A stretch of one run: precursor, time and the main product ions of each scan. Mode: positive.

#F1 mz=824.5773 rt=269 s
dominant, >50%: m/z 824.5733
intermediate, 10-50%: m/z 184.0726 806.5620
minor, <10%: m/z 665.5124 683.5364 788.5199

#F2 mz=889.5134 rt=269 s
dominant, >50%: m/z 889.5002
intermediate, 10-50%: m/z 505.2310
minor, <10%: m/z 301.1413 385.2677 407.2593 829.5753 830.5286 871.4731

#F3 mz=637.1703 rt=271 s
dominant, >50%: m/z 581.1076 637.1696
minor, <10%: m/z 164.9531 328.9780 417.0818 463.0420 479.0797 525.1724 581.2388 620.3004

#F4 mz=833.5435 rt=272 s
dominant, >50%: m/z 833.5443
intermediate, 10-50%: m/z 219.1735 524.2759
minor, <10%: m/z 163.1112 217.1577 306.1092 346.1762 468.2136 486.2255 562.3275 564.3445 592.2655 630.3148 631.3246 648.3294 686.3801 687.3872 704.3910 742.4433 759.4680 798.5060 816.5176

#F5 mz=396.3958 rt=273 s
dominant, >50%: m/z 59.0625 396.3939
minor, <10%: m/z 118.1205 295.1926 338.3432 361.3445 379.3489

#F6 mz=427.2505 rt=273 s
dominant, >50%: m/z 427.2529
intermediate, 10-50%: m/z 164.9839 178.9978 247.0655
minor, <10%: m/z 59.0651 88.1126 93.0704 105.0244 109.0987 111.0430 180.9743 195.0020 261.0754 265.0676 317.1820 329.1550 348.8313 377.3542 392.3470 409.3628 409.3961

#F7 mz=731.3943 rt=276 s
dominant, >50%: m/z 731.3975
intermediate, 10-50%: m/z 111.0920
minor, <10%: m/z 111.0549 184.0742 590.4821 643.2856 645.3057

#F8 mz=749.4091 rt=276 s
dominant, >50%: m/z 749.4092
intermediate, 10-50%: m/z 129.1017 643.2911
minor, <10%: m/z 87.0565 128.1217 129.1397 184.0737 185.0728 608.4734 690.4399 732.4916

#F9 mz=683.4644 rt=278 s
dominant, >50%: m/z 623.3163
intermediate, 10-50%: m/z 511.1883 567.2526 622.3115
minor, <10%: m/z 336.1805 454.1285 455.1259 509.1824 510.1898 566.2532 621.3118 683.4609

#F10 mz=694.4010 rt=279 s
dominant, >50%: m/z 694.3992
intermediate, 10-50%: m/z 74.0975 579.5308
minor, <10%: m/z 621.3068

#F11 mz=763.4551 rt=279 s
dominant, >50%: m/z 143.1536 763.4595
intermediate, 10-50%: m/z 143.1176 703.2963
minor, <10%: m/z 142.1355 184.0726 311.2593 313.2754 622.4744 622.5051 643.2859 647.2303 721.2953

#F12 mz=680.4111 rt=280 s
dominant, >50%: m/z 621.3113
intermediate, 10-50%: m/z 59.0630 509.1842 565.2485
minor, <10%: m/z 60.0654 271.2062 279.1159 335.1780 453.1232 622.3125 678.1948

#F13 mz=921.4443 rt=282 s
dominant, >50%: m/z 643.2933 921.4427
intermediate, 10-50%: m/z 301.1410

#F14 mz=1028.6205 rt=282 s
dominant, >50%: m/z 621.3107
intermediate, 10-50%: m/z 638.3381 1028.6149
minor, <10%: m/z 391.2815 509.1845 565.2463

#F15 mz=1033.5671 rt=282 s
dominant, >50%: m/z 643.2924 1033.5659
intermediate, 10-50%: m/z 413.2667

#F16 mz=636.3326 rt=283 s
dominant, >50%: m/z 621.3134
intermediate, 10-50%: m/z 509.1746 619.2832 619.3138
minor, <10%: m/z 184.0767 335.1822 337.1627 507.1793 509.2025 563.2108 565.2510 565.2701 619.3729 619.4263

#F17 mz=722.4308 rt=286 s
dominant, >50%: m/z 621.3115 722.4289
intermediate, 10-50%: m/z 102.1285
minor, <10%: m/z 101.1078 509.1858 565.2473 720.1270

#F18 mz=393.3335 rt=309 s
dominant, >50%: m/z 149.0220 150.0262 151.0290 393.3377
intermediate, 10-50%: m/z 167.0345 168.0369 169.0377 280.1613 281.1641
minor, <10%: m/z 57.0735 71.0877 113.1334 121.0260 123.0330 137.1385 263.1634 279.1530 280.1752 375.3648 375.3869

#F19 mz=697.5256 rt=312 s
dominant, >50%: m/z 697.5197
intermediate, 10-50%: m/z 514.4590 638.4499
minor, <10%: m/z 301.1432 363.1739 419.2354 419.3522 474.4618 475.2676 475.3022 637.2917 680.4804

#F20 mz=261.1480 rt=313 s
dominant, >50%: m/z 98.9741 99.9799 140.0070
intermediate, 10-50%: m/z 141.0133 142.0308 159.0309 160.0034 178.0674 203.1079 218.2073
minor, <10%: m/z 79.0503

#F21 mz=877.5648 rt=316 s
dominant, >50%: m/z 600.5063 877.5601
intermediate, 10-50%: m/z 599.5058 860.5444
minor, <10%: m/z 313.2745 314.2737

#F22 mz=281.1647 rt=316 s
dominant, >50%: m/z 149.0237 150.0258 151.0282
intermediate, 10-50%: m/z 207.0909 281.1647
minor, <10%: m/z 121.0313 122.0295 205.0873 206.0904

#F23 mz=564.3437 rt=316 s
dominant, >50%: m/z 564.3444
intermediate, 10-50%: m/z 219.1743 260.1673 346.1776
minor, <10%: m/z 203.1404 244.1318 267.2658 286.1419 397.3840 413.3124 413.3287 529.3752 529.4077 547.3260 547.3776 547.3966

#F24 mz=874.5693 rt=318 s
dominant, >50%: m/z 691.4716 815.4676
minor, <10%: m/z 649.5244 669.4964

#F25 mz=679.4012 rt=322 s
dominant, >50%: m/z 184.0734 679.3918
intermediate, 10-50%: m/z 59.0624 185.0767 621.3485
minor, <10%: m/z 677.2424

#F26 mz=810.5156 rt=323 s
dominant, >50%: m/z 669.4885 810.5117
intermediate, 10-50%: m/z 625.5184
minor, <10%: m/z 385.2740

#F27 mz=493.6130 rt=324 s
dominant, >50%: m/z 102.1273
intermediate, 10-50%: m/z 103.0892 103.1313 430.3761 430.3987 445.3724 457.4024 475.4223 475.4446
minor, <10%: m/z 57.0685 59.0656 137.1352 403.3547 433.4002 448.3703 461.4015 461.4591 475.4007

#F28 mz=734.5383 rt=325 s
dominant, >50%: m/z 184.0723 197.0817 717.5062
intermediate, 10-50%: m/z 593.4566 616.1792 699.4946
minor, <10%: m/z 121.0994 123.1189 207.0940 213.1591 217.1917 237.1091 251.1396 263.1268 399.3267 425.3357 496.3546 509.3612 549.4877 616.2061 674.2327 732.1440

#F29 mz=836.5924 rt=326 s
dominant, >50%: m/z 778.5399
intermediate, 10-50%: m/z 184.0728 651.5311
minor, <10%: m/z 650.5246

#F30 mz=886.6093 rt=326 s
dominant, >50%: m/z 828.5568
intermediate, 10-50%: m/z 701.5471
minor, <10%: m/z 184.0728 626.5194 700.5393 801.5333

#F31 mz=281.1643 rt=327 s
dominant, >50%: m/z 149.0238 150.0264 151.0282
intermediate, 10-50%: m/z 207.0929 281.1658
minor, <10%: m/z 121.0289 122.0304 123.0342 205.0863 206.0900

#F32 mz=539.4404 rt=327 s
dominant, >50%: m/z 539.4444
intermediate, 10-50%: m/z 59.0624
minor, <10%: m/z 59.0778 137.0892 191.1112 206.1215 261.1064 503.5152 522.4164 522.4351 522.4568

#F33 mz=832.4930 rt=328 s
dominant, >50%: m/z 647.5062
intermediate, 10-50%: m/z 184.0729 607.5143 649.5165 789.4390
minor, <10%: m/z 86.0607 185.0743 186.0783 207.9949 625.5334 637.5341 687.4713 691.4656 691.4789 748.5226 789.4908 802.5082 814.5400 815.5336

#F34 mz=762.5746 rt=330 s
dominant, >50%: m/z 704.5229
intermediate, 10-50%: m/z 184.0729 621.4899

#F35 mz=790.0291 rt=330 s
dominant, >50%: m/z 778.5369 779.5429
intermediate, 10-50%: m/z 184.0727 601.5191 617.4484 741.4531 742.4531 790.0309
minor, <10%: m/z 550.3195 595.4789 617.4856 618.4571 649.5062 773.5410 780.5408 781.5517 782.5611

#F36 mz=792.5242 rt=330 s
dominant, >50%: m/z 184.0724 385.2738 603.5258
intermediate, 10-50%: m/z 310.2726 339.2909 602.5223 651.5382 775.5516
minor, <10%: m/z 185.0770 310.3114 601.5120 607.5173 705.5466 733.4383 774.5168 774.5471 784.5469

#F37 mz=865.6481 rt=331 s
dominant, >50%: m/z 778.5423
intermediate, 10-50%: m/z 807.5664
minor, <10%: m/z 184.0722 649.5142 806.5682

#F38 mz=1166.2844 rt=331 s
dominant, >50%: m/z 1166.2800
intermediate, 10-50%: m/z 726.5051 800.5298 801.5236 826.5261 827.5515
minor, <10%: m/z 617.4460 743.4448 752.4897 752.5193 776.5121 778.5007 778.5323 778.5558 779.5612 780.5389 800.4727 801.4937 801.5461 802.5237 802.5464 803.5552

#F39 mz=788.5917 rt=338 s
dominant, >50%: m/z 730.5410
intermediate, 10-50%: m/z 184.0733 647.5042
minor, <10%: m/z 754.5416 755.5433

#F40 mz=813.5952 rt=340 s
dominant, >50%: m/z 672.5081
intermediate, 10-50%: m/z 184.0730 755.5410 804.5543 805.5556
minor, <10%: m/z 628.5355 671.5063

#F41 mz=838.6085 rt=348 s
dominant, >50%: m/z 653.5422
intermediate, 10-50%: m/z 651.5358 652.5406 697.5203 780.5573

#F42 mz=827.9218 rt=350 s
dominant, >50%: m/z 184.0744 806.5662 807.5713
intermediate, 10-50%: m/z 643.4728 644.4800 686.5146 767.5471 768.4449 768.4637 769.4661 769.4956 780.5538 802.5398 803.5249 803.5551 807.5369 807.6074 808.5776 809.5840 809.6128
minor, <10%: m/z 768.4763 809.6460

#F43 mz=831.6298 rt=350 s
dominant, >50%: m/z 184.0726
intermediate, 10-50%: m/z 185.0754 828.9185
minor, <10%: m/z 86.0970 124.9999 521.3423

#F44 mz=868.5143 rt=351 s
dominant, >50%: m/z 652.5450 781.5529 809.4387 851.5728
intermediate, 10-50%: m/z 184.0736 367.3282 685.4307 685.4658 699.5201 780.5545 793.4764 808.5058 809.4756 810.5258 810.5504 810.5930 833.5539
minor, <10%: m/z 526.2877 647.5196 651.5394 781.5855 808.5399

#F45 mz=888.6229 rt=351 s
dominant, >50%: m/z 830.5684
intermediate, 10-50%: m/z 628.5375 888.6101
minor, <10%: m/z 184.0727 341.3043 342.3076 627.5340 703.5642

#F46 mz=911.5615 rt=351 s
dominant, >50%: m/z 911.5566
intermediate, 10-50%: m/z 651.5373 726.5541 780.5533
minor, <10%: m/z 184.0701 283.0126 284.0275 341.3164 650.5040 651.5887 725.5319 756.5569 770.4792 793.5476 793.5818 794.5677 829.5425 829.5698 830.5809 851.4268 853.5656

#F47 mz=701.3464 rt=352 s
dominant, >50%: m/z 184.0719
intermediate, 10-50%: m/z 520.5121

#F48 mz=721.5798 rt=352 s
dominant, >50%: m/z 721.5756
intermediate, 10-50%: m/z 184.0726
minor, <10%: m/z 185.0773 186.0808 283.2874 336.2272 337.2386 385.2760 386.2788 508.2861 509.2954 580.4682 580.4974 703.5650 719.2977

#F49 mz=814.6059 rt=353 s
dominant, >50%: m/z 756.5550
intermediate, 10-50%: m/z 184.0732 673.5137
minor, <10%: m/z 629.5404

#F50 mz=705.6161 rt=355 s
dominant, >50%: m/z 184.0731
intermediate, 10-50%: m/z 185.0763 186.0776
minor, <10%: m/z 124.9995 687.5698

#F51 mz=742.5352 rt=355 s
dominant, >50%: m/z 742.5435
intermediate, 10-50%: m/z 184.0720 573.4840
minor, <10%: m/z 601.5015 601.5291 627.5301 683.4610 699.4296

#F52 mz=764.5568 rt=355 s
dominant, >50%: m/z 623.5052
intermediate, 10-50%: m/z 184.0719 706.5387

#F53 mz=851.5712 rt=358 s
dominant, >50%: m/z 652.5327 851.5784
intermediate, 10-50%: m/z 651.5353 793.5637 834.5640
minor, <10%: m/z 86.0600 184.0732 624.5259 666.5361 697.5154 792.5737 833.5858

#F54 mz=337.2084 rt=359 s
dominant, >50%: m/z 59.0627
intermediate, 10-50%: m/z 337.2065

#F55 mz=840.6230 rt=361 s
dominant, >50%: m/z 782.5710
intermediate, 10-50%: m/z 184.0729 655.5565 699.5287
minor, <10%: m/z 653.5527 654.5497 657.4778 781.4854

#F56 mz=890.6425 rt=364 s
dominant, >50%: m/z 630.5558 807.5742
intermediate, 10-50%: m/z 629.5506 832.5878
minor, <10%: m/z 184.0725 705.5715 806.5765

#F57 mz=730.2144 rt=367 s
dominant, >50%: m/z 184.0723
intermediate, 10-50%: m/z 185.0773
minor, <10%: m/z 124.9981

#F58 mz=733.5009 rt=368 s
dominant, >50%: m/z 184.0731
intermediate, 10-50%: m/z 185.0764
minor, <10%: m/z 125.0000 731.2167

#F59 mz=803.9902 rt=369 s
dominant, >50%: m/z 184.0748 783.5821
intermediate, 10-50%: m/z 782.5797 784.5756
minor, <10%: m/z 185.0815 782.5331 782.6286 783.5302 784.5261 784.6199

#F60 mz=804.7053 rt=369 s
dominant, >50%: m/z 184.0736
intermediate, 10-50%: m/z 621.4832 745.4764
minor, <10%: m/z 783.5942

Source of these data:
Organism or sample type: Mus musculus
This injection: health: muscular dystrophy model; genotype: mdx/mTR mutant; method: positive mode; material: tibialis anterior skeletal muscle
Dataset: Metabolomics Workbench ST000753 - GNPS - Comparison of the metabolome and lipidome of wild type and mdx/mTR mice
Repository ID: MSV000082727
